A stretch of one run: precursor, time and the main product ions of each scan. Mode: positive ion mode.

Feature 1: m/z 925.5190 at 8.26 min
195.096 5,
229.082 6,
311.268 6,
335.254 5,
350.890 6,
422.032 5,
553.248 6,
625.265 5,
651.249 5,
665.327 6,
677.979 11,
789.994 12,
831.983 6,
921.622 12,
922.008 100,
922.226 6,
923.012 36,
924.012 11

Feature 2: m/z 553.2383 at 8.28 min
158.959 31,
168.033 35,
205.143 35,
260.241 34,
288.937 29,
312.885 32,
437.145 34,
448.820 41,
473.678 32,
498.521 31,
509.346 46,
509.405 34,
510.983 39,
527.982 30,
533.426 30,
542.581 30,
542.956 35,
551.272 100

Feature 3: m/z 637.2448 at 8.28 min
226.950 39,
362.930 28,
477.232 29,
478.240 33,
490.231 29,
491.204 93,
492.207 45,
503.207 31,
519.233 25,
524.236 47,
535.238 32,
536.242 100,
537.247 60,
538.243 70,
563.239 33,
566.277 40,
606.898 28,
635.112 29

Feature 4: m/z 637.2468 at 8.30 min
477.227 30,
478.235 15,
479.239 7,
491.206 88,
492.209 29,
492.249 14,
493.221 9,
501.227 12,
502.234 15,
519.244 12,
520.238 8,
536.241 100,
537.244 43,
538.249 14,
563.229 18,
564.235 15,
565.243 8,
565.275 7

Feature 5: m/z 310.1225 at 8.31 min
199.083 8,
215.090 9,
221.107 9,
222.099 8,
229.089 12,
237.120 17,
242.107 9,
244.149 9,
245.114 8,
250.112 15,
251.117 100,
252.113 25,
259.115 17,
266.107 9,
273.112 53,
274.124 9,
280.138 8,
287.126 11

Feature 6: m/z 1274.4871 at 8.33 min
637.264 100,
638.268 55,
639.271 14

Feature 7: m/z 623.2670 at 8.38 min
475.210 19,
476.221 19,
485.240 12,
502.237 10,
503.243 9,
531.242 11,
536.248 8,
547.232 44,
548.238 26,
549.252 21,
550.252 14,
551.263 13,
552.265 7,
559.232 11,
560.229 8,
605.278 11,
606.269 17,
621.271 100

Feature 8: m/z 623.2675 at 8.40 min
288.109 10,
452.210 11,
475.210 15,
476.223 9,
477.222 14,
501.232 13,
503.242 12,
515.240 13,
531.237 21,
532.244 10,
533.249 14,
538.257 9,
548.236 15,
549.245 17,
551.268 13,
559.233 26,
606.273 13,
621.269 100

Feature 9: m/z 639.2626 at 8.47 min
451.217 13,
465.230 10,
466.234 17,
491.204 9,
492.211 9,
493.260 15,
494.266 11,
503.242 11,
521.253 9,
537.246 10,
538.257 27,
539.260 9,
547.235 11,
548.238 8,
563.229 8,
565.245 17,
566.248 11,
637.266 100

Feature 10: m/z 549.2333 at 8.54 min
167.044 25,
276.155 25,
288.920 29,
294.078 23,
386.736 24,
395.758 29,
404.721 24,
438.236 35,
466.238 28,
467.237 24,
472.478 28,
475.212 54,
476.211 31,
479.231 36,
520.206 25,
521.255 100,
522.252 32,
546.477 25

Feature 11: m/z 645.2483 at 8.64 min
195.079 14,
263.122 11,
436.181 12,
470.240 19,
493.769 12,
537.222 100,
538.229 36,
539.233 11,
555.238 12,
557.323 10,
572.227 12,
582.207 12,
601.281 21,
606.277 16,
615.282 12,
623.299 16,
627.253 18,
628.268 15

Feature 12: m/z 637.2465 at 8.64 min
466.237 70,
478.228 59,
479.256 50,
491.210 44,
492.210 48,
493.250 44,
494.220 42,
501.221 90,
502.245 44,
520.245 42,
521.261 50,
537.254 44,
538.248 99,
539.253 45,
547.232 95,
564.233 44,
565.245 100,
635.301 46

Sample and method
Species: Cyanobacteria
Instrument: maXis
Preparation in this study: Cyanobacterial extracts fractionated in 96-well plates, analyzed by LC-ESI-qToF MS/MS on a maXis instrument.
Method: LC-ESI-qToF MS/MS, maXis
Study: Cyanobacteria
